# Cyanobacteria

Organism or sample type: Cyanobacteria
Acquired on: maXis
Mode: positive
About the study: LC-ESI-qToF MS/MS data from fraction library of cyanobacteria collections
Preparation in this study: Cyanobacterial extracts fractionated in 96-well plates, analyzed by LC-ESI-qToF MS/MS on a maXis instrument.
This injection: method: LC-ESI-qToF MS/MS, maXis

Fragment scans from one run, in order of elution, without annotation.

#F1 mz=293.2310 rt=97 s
102.0938  8; 107.0862  8; 111.0832  8; 112.1113  8; 135.0029  8; 140.1099  17; 146.1188  8; 160.1337  100; 161.1382  8; 168.9575  12; 180.9865  9; 211.9980  8; 213.1529  9; 216.9850  8; 225.9945  8; 227.1449  8; 232.0087  12; 234.9158  8; 234.9890  9; 273.2152  31; 274.2147  8; 291.1947  8

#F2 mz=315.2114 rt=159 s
119.0905  52; 137.0246  53; 139.1129  59; 142.9844  56; 173.0748  52; 179.0107  53; 179.9513  56; 181.0460  100; 209.0798  52; 213.0454  66; 214.9086  53; 235.0623  61; 239.1565  58; 258.9712  54; 266.9780  54; 267.1992  56; 270.9239  66; 277.2101  57; 285.0718  50; 313.1267  93; 313.1694  88; 313.2066  100

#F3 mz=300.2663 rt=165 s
119.0843  25; 123.0764  25; 128.9652  24; 139.1131  24; 149.0583  29; 150.9482  25; 162.9725  100; 173.9954  23; 191.0756  29; 216.0835  28; 219.1043  30; 221.1358  23; 235.1647  23; 240.0873  26; 240.9905  42; 243.0947  25; 253.1091  24; 263.7334  32; 275.9000  25; 283.1803  23; 285.0690  28; 287.1561  24

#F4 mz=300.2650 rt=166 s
125.0982  40; 167.0644  39; 173.1380  40; 180.9868  40; 195.0408  41; 203.0124  40; 203.0823  39; 215.0636  52; 218.0979  46; 223.0943  100; 223.9443  70; 224.0939  83; 225.0804  42; 232.0834  42; 235.0993  42; 240.9854  63; 257.0559  46; 257.2499  76; 258.2465  51; 261.0833  43; 281.2547  41; 298.1355  47

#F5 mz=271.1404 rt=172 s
131.0870  57; 141.0374  46; 158.0622  46; 163.0393  56; 173.1431  49; 174.0346  58; 177.0617  50; 188.0804  50; 191.1140  47; 194.9963  50; 195.0966  100; 196.1039  50; 200.0476  52; 209.1623  49; 213.0631  50; 223.0932  53; 229.0749  46; 229.2256  48; 250.1288  46; 251.1433  66; 253.1427  79; 269.1713  48

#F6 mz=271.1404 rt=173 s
123.0475  23; 128.0311  23; 138.9839  25; 140.1501  27; 163.0734  45; 179.1055  29; 186.0389  25; 193.1212  47; 195.0922  39; 205.1292  41; 207.1351  30; 210.0901  26; 214.0781  25; 223.0905  27; 223.1335  29; 233.1189  33; 235.0076  27; 236.1072  23; 238.1022  23; 243.9012  23; 253.1397  100; 269.1313  56

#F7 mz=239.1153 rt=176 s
137.0981  14; 143.0367  12; 147.0852  32; 149.1015  25; 153.0506  12; 161.0991  15; 162.9732  19; 164.0604  12; 165.1303  19; 175.1100  23; 178.9415  12; 180.9818  15; 188.0256  13; 191.1007  21; 193.1225  17; 195.1434  12; 214.0858  13; 222.1487  14; 223.1266  17; 232.0877  13; 237.1092  100; 237.1480  19

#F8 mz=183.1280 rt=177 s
93.0704  33; 97.9678  52; 107.0851  29; 114.9571  54; 116.8641  32; 125.0602  32; 129.0418  32; 135.0839  30; 135.1186  31; 140.9498  29; 141.9581  100; 144.0525  61; 150.0519  32; 152.0134  32; 153.0658  46; 157.0204  35; 161.0637  29; 162.0684  35; 163.1138  46; 164.0094  32; 166.9844  32; 181.1172  30

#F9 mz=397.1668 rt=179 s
145.1031  10; 153.1295  8; 166.0991  7; 183.0810  7; 183.1153  14; 193.1239  8; 221.1295  13; 237.0741  44; 238.0752  18; 279.1267  11; 315.1201  11; 318.1004  10; 323.1385  10; 351.1412  28; 352.1478  12; 355.1874  8; 377.2189  13; 379.1765  8; 394.1691  11; 395.1670  10; 395.2421  100; 395.3513  8

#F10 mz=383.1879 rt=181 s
151.0721  13; 163.1051  10; 167.0361  12; 175.0839  9; 195.0990  13; 201.1142  9; 203.0721  12; 214.0084  9; 215.1746  9; 221.1109  11; 223.0949  23; 237.1106  12; 249.1124  10; 277.1410  11; 303.1611  18; 305.1318  21; 307.1530  12; 337.1613  48; 338.1663  19; 364.1804  13; 365.1918  26; 381.1900  100

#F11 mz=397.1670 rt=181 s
109.0976  11; 159.1124  11; 161.0928  15; 172.0973  11; 176.0305  14; 201.0426  12; 213.0923  11; 233.0562  11; 236.0493  12; 253.1438  11; 266.0590  12; 267.0695  11; 303.2254  11; 342.2425  11; 348.6862  11; 351.1458  26; 352.1453  13; 354.2004  11; 359.2146  12; 378.2444  12; 395.1655  11; 395.2398  100

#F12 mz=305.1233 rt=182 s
109.0975  24; 115.0765  21; 145.0649  29; 151.0737  27; 173.1314  23; 185.1347  26; 193.1167  29; 199.1030  30; 217.1538  25; 219.0931  25; 225.1123  44; 231.1355  25; 233.1131  76; 237.1459  25; 243.1479  23; 259.1373  30; 261.1477  53; 263.1590  24; 289.1393  25; 291.1961  22; 303.1177  45; 303.1588  100

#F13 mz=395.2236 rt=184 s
109.0978  22; 111.0876  16; 125.0603  15; 137.0598  15; 166.0986  27; 201.0934  25; 207.0981  25; 230.1326  18; 233.1155  18; 253.1447  20; 283.1870  28; 291.1130  19; 322.1494  16; 332.1562  21; 333.2053  24; 351.1426  49; 357.2069  16; 377.2271  24; 380.1389  17; 392.2157  22; 393.1508  16; 393.2252  100

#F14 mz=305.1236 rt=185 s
107.0883  9; 137.0623  9; 151.0818  9; 167.0667  10; 171.1350  9; 172.0735  8; 173.0549  12; 177.1304  9; 179.0705  13; 201.1332  8; 209.1239  9; 213.1297  8; 223.0929  14; 230.0637  8; 231.1427  10; 245.1196  13; 247.1301  11; 259.1442  9; 261.2308  8; 289.1412  9; 303.1212  24; 303.1566  100

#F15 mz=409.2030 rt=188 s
139.0684  16; 143.0685  18; 193.0890  16; 209.1175  21; 223.0888  17; 223.1295  100; 265.1366  17; 279.1536  19; 317.1817  18; 318.1792  31; 325.1411  22; 333.1789  18; 335.1816  34; 357.2050  17; 361.1955  16; 363.1803  18; 365.1909  68; 375.2175  34; 391.2094  33; 392.2115  22; 393.2268  47; 407.2060  73

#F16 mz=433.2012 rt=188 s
91.0540  21; 135.0841  22; 139.0403  20; 160.0828  21; 183.0664  32; 197.1001  20; 218.1125  20; 219.1336  20; 223.1586  21; 253.1380  27; 261.1024  22; 275.1235  29; 277.1077  22; 279.1223  23; 299.1278  47; 345.2199  20; 369.2222  20; 385.1642  35; 386.1691  20; 387.1771  34; 412.1745  29; 431.2068  100

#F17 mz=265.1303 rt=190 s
106.0796  34; 119.0877  38; 132.0939  34; 139.0747  55; 141.0706  36; 143.0744  39; 149.0944  62; 159.1150  36; 160.0502  34; 163.1143  35; 177.0950  38; 185.1146  36; 204.1103  51; 204.1359  35; 219.0997  65; 221.1161  50; 224.0486  34; 245.1544  34; 247.1323  44; 249.1133  43; 253.1439  46; 263.1264  100

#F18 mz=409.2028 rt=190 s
131.0506  37; 131.0871  39; 137.0588  53; 143.0800  46; 175.1129  52; 189.0909  73; 193.0869  43; 203.1050  49; 207.1325  40; 221.1210  54; 223.0959  100; 223.1328  78; 279.2005  35; 282.1364  35; 318.1777  37; 329.1689  42; 365.1931  84; 375.2116  46; 391.2078  48; 392.2219  59; 393.2230  51; 407.2031  52

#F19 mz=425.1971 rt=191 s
153.0509  26; 173.0950  22; 175.0819  22; 195.0686  23; 203.1025  41; 221.1120  25; 224.1341  26; 237.0750  60; 247.1310  100; 265.1428  27; 269.1354  25; 311.1677  24; 315.1721  22; 345.1670  26; 351.1171  23; 361.1559  31; 364.3855  22; 379.1729  48; 380.1756  24; 392.6971  24; 422.1578  26; 423.1961  29

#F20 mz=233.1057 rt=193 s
103.0533  75; 105.0692  67; 107.0841  69; 131.0834  90; 135.0076  69; 137.0619  65; 141.0609  67; 149.0564  79; 157.0354  72; 173.0748  68; 177.0218  68; 177.0919  74; 181.0668  79; 181.1231  62; 185.0574  75; 185.1212  79; 194.0717  93; 197.0426  64; 202.1217  90; 215.1419  100; 219.1098  64; 225.0860  65

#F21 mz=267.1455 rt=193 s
101.0008  30; 117.0685  30; 121.0970  29; 127.0039  33; 133.1043  29; 139.0777  34; 157.0628  31; 157.1027  45; 159.0821  31; 161.0283  34; 161.0974  53; 169.1217  34; 172.0030  30; 175.0336  31; 183.0688  66; 190.0285  31; 219.0906  44; 221.1189  46; 223.1307  29; 231.1414  51; 233.1135  31; 265.1406  100

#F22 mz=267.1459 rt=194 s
103.0006  37; 109.0162  40; 109.0661  54; 121.0640  40; 137.1310  41; 138.0163  39; 152.9471  37; 187.1186  81; 189.0846  42; 190.0530  37; 190.0914  41; 193.0415  48; 193.1243  43; 203.0959  46; 204.0671  43; 215.0864  39; 219.1036  39; 225.1186  39; 248.1132  43; 255.0275  40; 265.0935  41; 265.1415  100

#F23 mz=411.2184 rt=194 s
97.0753  11; 107.0881  11; 149.0989  17; 203.1026  11; 215.0922  13; 223.0957  22; 223.1283  15; 233.1156  100; 234.1154  31; 251.1049  14; 295.1557  15; 309.1299  16; 318.6610  11; 333.1740  11; 365.1919  37; 366.1964  19; 373.2023  15; 391.2098  11; 393.2247  27; 394.2292  19; 395.1292  14; 409.2194  99

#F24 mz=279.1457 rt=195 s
101.0032  10; 114.0115  11; 131.0867  10; 137.0585  10; 139.0776  12; 163.9048  10; 191.1044  15; 193.0886  11; 193.1246  14; 200.0867  12; 201.0466  12; 203.1040  100; 217.1198  11; 221.1161  15; 222.1189  10; 225.0799  10; 233.1212  15; 233.2046  10; 242.1170  10; 256.0298  11; 277.1376  31; 277.1727  25

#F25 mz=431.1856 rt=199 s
171.0778  54; 173.0966  61; 183.0784  54; 189.0614  70; 204.1073  65; 213.1182  61; 219.0964  96; 227.1001  53; 231.1337  53; 233.1176  67; 237.0530  53; 247.1310  53; 261.1055  56; 299.1426  71; 317.1358  54; 319.1516  56; 327.1603  58; 333.2050  59; 343.6685  61; 428.2516  55; 429.1955  75; 429.2661  100

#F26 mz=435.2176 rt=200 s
125.0302  9; 129.0918  14; 185.0983  10; 218.1303  13; 219.0991  35; 241.1276  10; 244.2465  9; 280.1841  10; 300.1316  12; 301.1441  11; 303.1590  15; 318.1718  10; 331.1459  16; 349.0988  9; 357.1718  15; 373.1741  10; 387.1674  23; 389.1930  14; 391.2015  12; 417.2206  14; 419.2433  10; 433.2200  100

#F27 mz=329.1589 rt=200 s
119.0061  74; 125.1026  75; 130.0569  74; 161.0134  84; 161.0564  66; 162.0833  60; 162.1366  60; 170.9583  71; 173.0529  100; 189.1136  75; 233.0957  67; 246.1631  66; 249.1167  68; 249.1510  74; 250.1226  78; 263.1305  68; 282.1664  60; 309.1895  60; 313.1791  62; 315.3170  64; 327.1157  63; 327.1883  71

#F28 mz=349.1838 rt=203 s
95.0449  7; 117.0729  6; 149.0589  8; 178.0694  7; 187.0636  6; 193.1192  6; 195.0974  9; 217.1191  16; 227.1450  6; 247.1362  9; 271.1320  8; 274.1174  8; 277.1737  8; 279.0972  7; 285.1473  6; 287.1667  8; 288.9052  6; 303.1632  14; 307.1099  8; 315.1948  12; 329.1774  6; 347.1825  100

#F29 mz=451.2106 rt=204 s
139.0753  24; 161.0551  20; 177.0898  30; 183.0998  19; 211.1326  18; 219.0990  67; 220.0995  25; 221.1180  28; 233.1167  28; 235.0926  29; 251.0989  20; 275.1273  20; 279.1194  31; 307.1121  28; 317.1349  60; 318.1420  21; 319.1532  85; 363.1359  21; 403.1689  100; 404.1764  28; 417.2208  46; 449.2110  62

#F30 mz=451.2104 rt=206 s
167.0691  31; 193.0829  22; 207.1052  22; 219.0993  74; 247.0910  20; 247.1327  23; 259.1314  26; 305.1428  20; 317.1367  40; 318.1430  21; 319.1541  20; 320.1535  23; 351.1428  20; 357.1644  30; 358.1700  23; 393.1843  24; 399.2184  29; 403.1687  62; 403.2428  22; 405.1953  25; 413.2648  25; 449.2103  100
